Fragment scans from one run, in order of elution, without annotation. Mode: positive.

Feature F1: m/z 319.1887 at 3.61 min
81.0700 2
106.0652 2
108.0808 3
124.0756 6
132.0810 3
134.0598 3
135.0676 2
136.0756 3
148.0758 100
149.0805 5
150.0914 3
166.0864 98
167.0900 6
168.1023 3
176.0708 6
178.0860 3
194.0813 65
194.1182 2
195.0842 4
231.1499 3
256.0979 3
259.1448 3
273.1597 24
274.1632 3
283.1436 2
291.1682 2
301.1533 12
319.1906 3

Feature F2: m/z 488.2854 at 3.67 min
110.0715 8
168.1020 2
178.0977 26
180.1019 4
184.1080 6
196.1082 100
197.1120 5
345.1457 3
488.2884 20

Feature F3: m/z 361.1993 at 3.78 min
61.0893 2
81.0702 4
91.9105 3
95.0855 3
112.9074 2
147.1156 2
226.0720 2
251.1779 2
319.1881 100
320.1910 32
325.2140 3
335.1621 2
343.1531 8
361.2019 33

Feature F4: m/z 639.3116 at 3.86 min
130.0226 1
180.1010 2
185.8269 1
212.0659 58
212.2040 1
224.0660 89
225.0697 3
250.0096 1
287.0662 1
337.1515 6
345.1552 100
346.1569 12
389.1450 45
390.1479 5
470.2387 18
476.8058 2
493.5144 2
514.2281 40
515.2334 7
529.8635 1
639.3130 9

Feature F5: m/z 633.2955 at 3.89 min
66.0592 6
83.0560 5
91.9109 25
125.1396 7
140.0680 6
224.0608 7
224.7625 6
236.0599 7
287.1881 7
383.1278 100
401.1398 57
508.2118 39
509.2079 8

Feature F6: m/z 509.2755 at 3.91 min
51.9349 1
104.0696 2
116.8793 2
126.0912 2
144.0808 27
147.1163 2
165.8330 1
168.1021 11
180.1020 100
181.1047 3
183.8007 1
200.0716 2
206.0824 2
217.0976 10
244.0455 2
269.9435 2
293.1862 7
305.1852 3
342.8837 2
509.2681 2

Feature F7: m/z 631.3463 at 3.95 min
53.9304 5
57.0048 5
180.1024 12
202.0845 25
216.9180 6
232.7995 7
327.1679 100

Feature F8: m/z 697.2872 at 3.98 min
59.9342 4
134.0965 23
166.0862 9
175.9696 5
180.1020 10
214.9773 5
228.0301 30
301.1559 5
361.1199 7
375.0979 10
387.0965 5
393.1094 10
405.1094 100

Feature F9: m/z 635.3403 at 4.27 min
140.0684 2
148.0735 18
202.0838 36
204.0634 15
206.0791 23
327.1684 9
331.1628 100
332.1658 12
411.9702 1
455.7893 1
580.5244 1
635.3469 1

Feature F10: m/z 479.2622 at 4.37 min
91.9109 2
95.0856 3
148.0730 30
157.1017 3
175.0854 4
202.0838 100
203.0877 4
315.1680 18
327.1685 27
479.2596 23

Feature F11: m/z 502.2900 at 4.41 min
62.9711 2
119.0852 3
140.0679 9
424.8603 3
502.2962 100

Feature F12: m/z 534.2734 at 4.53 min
73.9733 5
93.0705 7
147.0164 7
201.1648 6
362.2322 33
411.2222 25
429.2319 33
447.2413 83
465.2548 57
493.2441 26
511.2569 100
512.2618 11

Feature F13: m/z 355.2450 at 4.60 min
57.0703 3
81.0701 4
93.0700 2
95.0857 3
105.0701 3
107.0853 3
119.0857 3
133.1013 4
135.1171 3
145.1010 4
147.1168 3
159.1171 6
161.1326 5
173.1323 3
199.1480 3
213.1641 3
227.1800 3
251.1802 3
269.1900 7
270.0753 3
271.0799 4
298.0715 3
299.0739 4
315.1960 3
337.1773 100
337.2516 2
338.1809 13
355.2490 53

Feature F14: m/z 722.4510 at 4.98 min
91.9105 5
166.0858 6
168.1025 9
180.1020 100
181.1060 12
190.0196 6
219.1637 5
305.1844 36
430.2708 47
442.2677 6
535.2114 6

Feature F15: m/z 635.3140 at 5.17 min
91.9134 1
164.0476 6
180.1017 6
206.0492 2
224.0597 23
225.0641 1
236.0591 2
242.0715 6
254.0703 3
331.1373 25
332.1375 1
343.1416 12
349.1439 100
350.1468 10
361.1439 4
367.1550 27
368.1584 2
372.1626 2
385.1435 8
456.2195 9
510.2283 12
511.2321 1
635.3130 4

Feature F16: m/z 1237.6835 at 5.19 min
92.0756 6
97.9800 7
146.8452 7
148.0730 28
202.0843 69
212.0663 16
224.0662 100
315.1682 80
327.1673 12
337.1505 44
410.9598 8
607.7811 7
619.3582 8
630.5809 9
641.3209 10
669.1175 10
741.1974 8
770.7224 8
806.0221 8
1123.0112 8
1165.1726 9

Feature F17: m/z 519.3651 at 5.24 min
501.3562 13
519.3665 100

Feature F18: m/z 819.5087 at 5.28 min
56.0434 2
73.0384 2
154.9229 2
162.8359 2
195.0395 3
429.2301 25
447.2422 100
448.2452 11
490.0337 3

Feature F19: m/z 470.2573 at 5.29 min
80.9480 25
81.0702 2
90.9389 1
91.9107 2
93.0701 1
107.0857 3
109.1012 1
119.0861 1
132.0747 1
145.1024 1
149.0963 2
385.0441 1
429.2310 33
430.2346 5
447.2420 100
448.2433 14
463.2288 1

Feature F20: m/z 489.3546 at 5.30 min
95.0860 6
107.0856 5
249.0832 4
489.3610 100

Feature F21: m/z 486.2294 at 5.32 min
64.0007 3
69.0707 4
81.0702 4
85.8795 3
91.9126 6
95.0857 3
95.9259 3
97.0412 4
121.1014 4
147.1169 5
149.0952 5
153.0890 4
213.1337 4
242.7706 4
409.1823 5
427.1915 8
445.2041 100
446.2097 9
463.2171 17

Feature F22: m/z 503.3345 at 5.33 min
89.0952 15
121.1007 18
234.0909 18
435.2484 100
443.2428 17
451.7045 17

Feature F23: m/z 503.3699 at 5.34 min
60.4534 15
64.2507 16
68.4382 15
79.2471 14
112.6959 19
120.2746 19
121.1011 24
139.4070 17
435.2484 100

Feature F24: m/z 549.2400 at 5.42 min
54.9260 3
72.0153 4
180.1017 4
413.2662 100
414.2712 8
435.2478 81
436.2548 16

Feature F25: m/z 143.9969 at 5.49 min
55.0547 1
56.0283 1
56.9653 9
60.9582 2
62.9296 12
70.0129 21
71.9522 2
79.0181 100
80.9401 1
82.8739 2
84.9599 88
88.0233 51
97.0079 4
97.0286 3
102.9704 10
103.0543 3
103.9557 8
105.0041 2
117.0700 2
120.0236 11
120.9647 7
121.9662 83
122.0193 33
128.0621 7

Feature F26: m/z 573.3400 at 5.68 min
57.0035 5
77.9261 4
131.8921 6
146.0572 21
148.0736 28
202.0837 100
315.1675 60
327.1692 25
458.8172 6

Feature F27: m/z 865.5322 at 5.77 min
80.9481 100
82.9451 1
437.2644 15
438.2701 2
473.2406 32
474.2440 4

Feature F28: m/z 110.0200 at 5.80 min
67.0546 14
68.0579 1
72.9376 4
77.9990 12
81.0704 4
86.0067 3
87.0042 100
88.0043 7
90.9476 1
96.0096 9
97.0099 1

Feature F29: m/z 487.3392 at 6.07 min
56.0557 4
67.8911 5
80.9481 100
94.9860 6
151.9450 5
204.0356 5
215.2026 5
218.1544 5
311.1990 5
359.1583 6
444.1366 6
487.3428 68

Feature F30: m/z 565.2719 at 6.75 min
52.0184 3
64.9778 24
90.9767 7
158.9644 62
209.0036 3
226.9061 3
429.2978 100
430.2995 14
444.7298 4

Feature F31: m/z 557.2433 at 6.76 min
90.9768 37
168.2181 5
217.2067 6
222.9291 5
284.1126 7
337.2848 7
421.2688 100
421.3189 8
422.2745 7
489.2569 13
557.2445 10

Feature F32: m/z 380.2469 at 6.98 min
55.0210 2
70.0654 27
80.9479 3
189.0062 5
220.0586 3
321.2101 53
322.2146 4
339.1817 5
339.2211 100
340.2251 15
346.0840 3
357.2319 46

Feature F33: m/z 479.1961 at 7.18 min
343.2225 100
344.2251 10
437.3031 27
438.3061 15

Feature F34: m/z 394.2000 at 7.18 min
72.9598 2
91.9109 2
282.2548 2
349.1472 4
351.1614 12
353.1777 38
354.1820 5
369.1725 4
371.1445 4
371.1884 100
372.1913 5

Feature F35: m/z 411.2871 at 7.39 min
70.0654 100
80.9480 10
103.9325 5
108.9844 4
148.9716 4
237.8553 5
259.1678 22
292.2367 5
368.3387 5
393.3484 27
411.2867 95

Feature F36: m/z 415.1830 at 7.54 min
64.9780 12
90.9770 17
151.0758 3
183.9151 3
347.1960 100
348.1990 11
373.2328 5

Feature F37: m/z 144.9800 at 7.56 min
62.9295 18
103.9557 13
121.9662 100
122.9695 1
144.9823 5

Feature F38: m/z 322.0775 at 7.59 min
52.9193 2
64.9782 3
95.9429 3
116.9951 3
135.1203 3
185.8894 4
265.1351 3
281.0514 10
283.0319 7
299.0616 100
299.0927 5
300.0641 15
305.7268 3

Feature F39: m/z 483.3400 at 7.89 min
64.9779 4
107.9258 3
180.8581 3
307.7604 4
321.2756 4
383.2928 81
384.2956 5
483.3354 100

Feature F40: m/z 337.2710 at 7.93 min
64.9778 100
70.0655 5
141.9532 5
159.8236 5
170.7883 6
200.9522 11
297.7357 7
337.2708 30

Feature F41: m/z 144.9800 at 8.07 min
62.9295 17
100.1122 2
103.9556 12
121.9663 100
122.9696 1
144.9824 6

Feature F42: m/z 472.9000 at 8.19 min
64.9779 100
84.8782 4
103.8718 5
139.9403 6
141.0733 27
200.9525 89
238.0544 5
260.2823 5
302.1193 5
312.0143 7

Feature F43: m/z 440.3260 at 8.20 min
55.0466 1
90.9768 6
91.9132 1
95.0858 1
145.0674 1
158.0343 14
169.7950 1
305.2815 6
440.3263 100

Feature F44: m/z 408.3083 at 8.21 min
64.9778 5
81.0187 100
94.0266 45
108.0420 7
108.1482 4
113.0085 6
122.0573 5
136.0735 8
150.0892 7
164.1047 19
178.1206 16
180.1791 5
192.1361 5
206.1522 5
236.1631 16
250.1783 66
251.1800 4
266.1737 15
267.1762 5
340.8609 4

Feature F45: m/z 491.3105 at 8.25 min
51.9544 3
78.9796 3
82.9454 4
90.9768 8
91.9122 4
141.0734 5
211.1726 4
341.2430 22
491.3112 100

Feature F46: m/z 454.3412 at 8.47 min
73.9933 2
172.0498 14
213.0887 3
305.2808 11
454.3417 100

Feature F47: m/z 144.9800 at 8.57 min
62.9295 17
100.1122 2
103.9556 13
121.9662 100
144.9822 5

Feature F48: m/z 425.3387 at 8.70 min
65.9990 6
69.0702 6
165.0143 7
204.0205 7
305.9511 7
385.2353 100
425.3419 82

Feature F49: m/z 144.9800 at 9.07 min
62.9295 17
100.1121 2
103.9556 11
121.9663 100
122.9697 1
144.9823 6

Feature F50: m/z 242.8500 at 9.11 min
107.9670 8
155.1634 6
184.8891 100

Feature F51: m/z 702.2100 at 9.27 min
73.0471 50
91.0574 100
96.9689 2
102.8536 2
114.0733 3
149.0450 9
167.0559 31
223.0638 35
224.0645 3
225.0434 30
226.0437 4
226.9523 3
227.0220 3
238.8930 3
268.9792 6
281.0502 10
285.0090 57
286.0103 3
297.0831 4
299.0612 58
300.0608 5
355.0704 63
356.0698 5
359.0295 44
371.1008 18
372.1020 3
429.0893 15
452.1472 2

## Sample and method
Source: Rattus norvegicus
Instrument: Q Exactive
Preparation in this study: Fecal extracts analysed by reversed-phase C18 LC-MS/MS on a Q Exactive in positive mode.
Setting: chronic disruption of rhythms
Treatment: control diet
Material: feces
Title: ONR Primary - Rat - fecal
Tags: ONR, Stool, metabolomics, sleep, GNPS
